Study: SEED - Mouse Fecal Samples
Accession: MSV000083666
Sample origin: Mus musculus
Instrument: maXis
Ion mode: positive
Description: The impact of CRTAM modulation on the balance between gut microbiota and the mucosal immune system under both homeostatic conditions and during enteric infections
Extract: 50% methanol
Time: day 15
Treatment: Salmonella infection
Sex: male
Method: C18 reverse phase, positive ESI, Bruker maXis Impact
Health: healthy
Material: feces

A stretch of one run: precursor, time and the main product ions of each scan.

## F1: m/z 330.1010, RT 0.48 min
m=129.1009 h=5
m=152.0715 h=6
m=156.0758 h=8
m=162.0154 h=7
m=179.0177 h=15
m=190.0084 h=9
m=191.0695 h=8
m=208.0187 h=13
m=223.0415 h=100
m=224.0457 h=12

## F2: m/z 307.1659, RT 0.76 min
m=84.0803 h=7
m=160.0523 h=5
m=193.0951 h=6
m=216.0991 h=8
m=261.1613 h=61
m=262.1620 h=18
m=307.1640 h=100

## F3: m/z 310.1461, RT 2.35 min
m=84.0806 h=3
m=100.0204 h=30
m=105.0008 h=4
m=126.0551 h=3
m=132.0884 h=3
m=146.0260 h=100
m=147.0269 h=5
m=148.0219 h=3
m=264.1393 h=5
m=310.1469 h=58

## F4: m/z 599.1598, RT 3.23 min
m=158.0807 h=14
m=167.0696 h=26
m=181.0485 h=100
m=182.0519 h=10
m=206.1165 h=6
m=209.0802 h=18
m=229.1547 h=12
m=230.1575 h=3
m=277.1911 h=3
m=581.3317 h=3

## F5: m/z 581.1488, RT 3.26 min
m=151.0371 h=19
m=167.0689 h=83
m=168.0719 h=13
m=177.0551 h=8
m=179.0710 h=6
m=181.0492 h=100
m=182.0513 h=8
m=209.0798 h=14
m=281.1495 h=5
m=558.0104 h=5

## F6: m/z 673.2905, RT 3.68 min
m=343.1650 h=31
m=344.1723 h=82
m=345.1752 h=15
m=346.1771 h=3
m=468.2472 h=4
m=469.2551 h=18
m=470.2628 h=6
m=548.2054 h=26
m=549.2083 h=6
m=673.2890 h=100

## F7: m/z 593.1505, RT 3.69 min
m=137.0592 h=48
m=179.0683 h=27
m=181.0484 h=100
m=182.0509 h=14
m=307.2427 h=13
m=335.2359 h=18
m=353.2453 h=25
m=460.2554 h=14
m=478.2592 h=15
m=496.2722 h=17

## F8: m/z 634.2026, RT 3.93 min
m=502.2564 h=2
m=518.2250 h=4
m=520.2675 h=4
m=536.2356 h=100
m=537.2379 h=31
m=538.2377 h=10
m=539.2386 h=2
m=542.2487 h=3
m=554.2424 h=4
m=555.2492 h=2

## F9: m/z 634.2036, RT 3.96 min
m=395.2553 h=3
m=502.2585 h=6
m=518.2167 h=4
m=520.2671 h=6
m=536.2343 h=100
m=537.1824 h=2
m=537.2390 h=44
m=538.2332 h=14
m=542.2520 h=5
m=554.2513 h=4

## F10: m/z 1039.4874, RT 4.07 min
m=109.0280 h=5
m=113.0007 h=13
m=185.0202 h=8
m=221.0211 h=49
m=239.0314 h=7
m=257.0418 h=100
m=258.0450 h=6
m=415.0659 h=11
m=421.3381 h=4
m=433.0737 h=11

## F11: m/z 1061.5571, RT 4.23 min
m=141.0193 h=12
m=159.0276 h=14
m=219.1725 h=10
m=421.3472 h=81
m=422.3532 h=18
m=423.3632 h=12
m=439.3570 h=100
m=440.3581 h=36
m=457.3658 h=26
m=597.3799 h=14

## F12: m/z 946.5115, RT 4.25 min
m=141.0173 h=29
m=159.0280 h=11
m=163.0596 h=19
m=381.3160 h=11
m=403.3365 h=11
m=421.3466 h=85
m=422.3500 h=25
m=439.3569 h=100
m=440.3610 h=27
m=457.3673 h=19

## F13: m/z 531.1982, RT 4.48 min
m=110.0667 h=5
m=142.9379 h=100
m=145.0989 h=5
m=201.0936 h=5
m=201.1611 h=6
m=355.2627 h=13
m=411.2488 h=23
m=453.2649 h=5
m=529.2945 h=5
m=531.2003 h=45

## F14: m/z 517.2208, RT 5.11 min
m=142.9379 h=100
m=144.9345 h=6
m=209.0143 h=2
m=419.2542 h=3
m=515.3332 h=11
m=517.2205 h=11

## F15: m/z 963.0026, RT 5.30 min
m=85.0274 h=14
m=129.0529 h=31
m=147.0636 h=25
m=423.3620 h=24
m=441.3716 h=20
m=491.2411 h=22
m=491.7420 h=13
m=500.2449 h=23
m=507.1318 h=100
m=508.1379 h=13

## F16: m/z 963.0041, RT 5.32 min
m=85.0271 h=9
m=423.3628 h=15
m=424.3599 h=9
m=441.3736 h=10
m=445.1278 h=13
m=489.1283 h=8
m=500.2472 h=8
m=507.1327 h=100
m=508.1403 h=27
m=961.4657 h=9

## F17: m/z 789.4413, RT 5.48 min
m=239.0525 h=2
m=313.0519 h=5
m=331.0632 h=32
m=332.0669 h=2
m=333.0659 h=2
m=349.0729 h=1
m=481.3643 h=4
m=482.3694 h=1
m=787.4182 h=1
m=789.4418 h=100

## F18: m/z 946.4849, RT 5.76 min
m=127.0371 h=2
m=145.0487 h=2
m=269.0623 h=2
m=299.0730 h=2
m=343.0623 h=3
m=361.0742 h=31
m=362.0808 h=5
m=363.0784 h=2
m=423.3568 h=3
m=946.4885 h=100

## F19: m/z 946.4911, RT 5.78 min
m=211.1382 h=2
m=343.0661 h=4
m=361.0741 h=30
m=362.0764 h=10
m=379.0866 h=2
m=946.4858 h=100

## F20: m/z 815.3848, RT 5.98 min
m=203.0158 h=7
m=241.0309 h=6
m=315.0351 h=12
m=359.0227 h=19
m=361.0382 h=28
m=362.0424 h=4
m=377.0329 h=52
m=378.0349 h=4
m=695.3727 h=5
m=815.3857 h=100

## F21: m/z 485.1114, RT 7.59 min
m=128.9512 h=11
m=203.1174 h=5
m=217.1007 h=5
m=219.1135 h=8
m=319.1129 h=8
m=335.1934 h=6
m=375.1708 h=10
m=485.1127 h=100

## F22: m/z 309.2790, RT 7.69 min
m=128.9511 h=5
m=309.2792 h=100

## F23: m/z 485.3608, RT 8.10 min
m=485.3622 h=100

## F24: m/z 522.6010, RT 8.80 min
m=109.1007 h=7
m=142.9374 h=5
m=184.8913 h=14
m=252.8793 h=7
m=270.3173 h=11
m=295.2568 h=8
m=519.2665 h=6
m=522.5979 h=100

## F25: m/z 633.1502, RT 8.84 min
m=311.3030 h=6
m=357.0711 h=6
m=631.3929 h=6
m=633.1489 h=100

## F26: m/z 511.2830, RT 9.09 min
m=142.9380 h=100
m=184.8887 h=15
m=228.2335 h=6
m=256.2628 h=30
m=257.2667 h=13
m=283.2620 h=32
m=284.2644 h=8

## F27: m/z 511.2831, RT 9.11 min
m=128.9539 h=3
m=142.9371 h=100
m=144.9329 h=6
m=184.8869 h=10
m=228.2304 h=5
m=256.2638 h=17
m=283.2631 h=13
m=284.2656 h=3
m=508.3430 h=3
m=508.6011 h=3

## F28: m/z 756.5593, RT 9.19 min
m=184.8866 h=1
m=756.5610 h=100

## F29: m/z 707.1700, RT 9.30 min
m=184.0736 h=12
m=184.8907 h=5
m=200.9504 h=3
m=226.9518 h=8
m=242.8457 h=2
m=310.8330 h=2
m=369.7972 h=3
m=446.7125 h=2
m=707.1700 h=100

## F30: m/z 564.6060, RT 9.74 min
m=158.9636 h=21
m=226.9492 h=18
m=281.2961 h=10
m=282.2803 h=42
m=283.2843 h=16
m=299.3044 h=11
m=310.3122 h=43
m=311.3130 h=9
m=327.3369 h=8
m=564.6074 h=100

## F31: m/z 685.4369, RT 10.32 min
m=90.9756 h=5
m=158.9628 h=11
m=200.9532 h=7
m=216.9216 h=36
m=218.9206 h=20
m=226.9516 h=27
m=352.8976 h=5
m=617.4605 h=10
m=683.4329 h=6
m=685.4349 h=100

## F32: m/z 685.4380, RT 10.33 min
m=90.9770 h=5
m=158.9645 h=6
m=200.9493 h=5
m=216.9218 h=31
m=218.9221 h=11
m=226.9504 h=40
m=683.3640 h=4
m=683.4274 h=4
m=683.5812 h=5
m=685.4359 h=100

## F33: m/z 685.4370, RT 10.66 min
m=90.9754 h=5
m=158.9625 h=15
m=200.9522 h=5
m=216.9215 h=30
m=218.9194 h=7
m=226.9519 h=29
m=352.8991 h=5
m=682.3820 h=5
m=683.5206 h=6
m=685.4369 h=100

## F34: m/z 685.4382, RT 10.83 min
m=158.9650 h=5
m=216.9203 h=13
m=218.9158 h=4
m=226.9528 h=15
m=237.1082 h=3
m=243.9445 h=2
m=315.1934 h=3
m=354.8921 h=2
m=683.4382 h=3
m=685.4378 h=100

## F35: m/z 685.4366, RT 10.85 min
m=80.9474 h=2
m=90.9756 h=3
m=158.9628 h=5
m=200.9495 h=2
m=216.9224 h=15
m=218.9201 h=3
m=226.9506 h=16
m=683.4312 h=4
m=683.5402 h=3
m=685.4376 h=100

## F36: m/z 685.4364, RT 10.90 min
m=685.4366 h=100

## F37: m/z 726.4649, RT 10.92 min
m=685.4368 h=100
m=686.4406 h=50
m=687.4432 h=12
m=688.4470 h=2

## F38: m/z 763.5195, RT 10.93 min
m=101.0701 h=100
m=102.0727 h=10
m=158.9628 h=12
m=216.9225 h=18
m=218.9196 h=12
m=226.9515 h=53
m=352.8982 h=10
m=362.9250 h=8
m=420.8853 h=6
m=422.8800 h=4

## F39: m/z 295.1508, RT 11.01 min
m=90.9760 h=100
m=137.0957 h=5
m=158.9642 h=35
m=179.0651 h=16
m=221.1161 h=5
m=226.9501 h=10
m=235.0948 h=5
m=237.1084 h=22

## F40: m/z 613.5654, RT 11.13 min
m=90.9757 h=4
m=216.9192 h=4
m=226.9498 h=6
m=283.2632 h=37
m=284.2661 h=7
m=285.2704 h=4
m=311.2995 h=5
m=610.5823 h=8
m=611.5775 h=6
m=613.5632 h=100

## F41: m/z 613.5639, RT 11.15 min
m=158.9628 h=8
m=216.9231 h=11
m=226.9522 h=10
m=255.2284 h=6
m=283.2635 h=64
m=284.2663 h=14
m=311.2867 h=8
m=610.5748 h=17
m=611.5690 h=9
m=613.5648 h=100

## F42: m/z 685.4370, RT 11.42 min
m=90.9753 h=3
m=123.0411 h=1
m=158.9628 h=5
m=195.0934 h=2
m=216.9223 h=7
m=218.9225 h=3
m=226.9501 h=7
m=683.4226 h=2
m=683.6246 h=2
m=685.4368 h=100

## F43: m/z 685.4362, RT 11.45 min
m=158.9638 h=5
m=175.0326 h=1
m=216.9233 h=3
m=218.9160 h=2
m=226.9506 h=6
m=227.9511 h=1
m=343.2247 h=1
m=683.4575 h=2
m=683.6356 h=3
m=685.4369 h=100

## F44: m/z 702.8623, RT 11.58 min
m=90.9752 h=11
m=158.9631 h=26
m=226.9509 h=100
m=227.9523 h=4
m=228.9537 h=2
m=294.9370 h=8
m=362.9264 h=14
m=363.9370 h=2
m=430.9141 h=4
m=700.5569 h=2

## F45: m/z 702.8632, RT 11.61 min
m=90.9760 h=6
m=158.9631 h=32
m=226.9505 h=100
m=227.9505 h=2
m=228.9547 h=4
m=294.9422 h=10
m=362.9265 h=18
m=430.9142 h=8
m=632.5592 h=3
m=700.6228 h=2

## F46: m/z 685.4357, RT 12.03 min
m=90.9749 h=5
m=123.0399 h=2
m=158.9623 h=14
m=216.9210 h=12
m=218.9195 h=6
m=226.9503 h=15
m=683.3595 h=2
m=683.4381 h=3
m=683.6343 h=5
m=685.4363 h=100

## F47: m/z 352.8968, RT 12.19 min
m=80.9467 h=9
m=90.9756 h=9
m=124.0859 h=34
m=148.0863 h=61
m=149.0875 h=10
m=158.9613 h=4
m=189.1122 h=4
m=216.9221 h=6
m=230.1395 h=100
m=231.1397 h=11
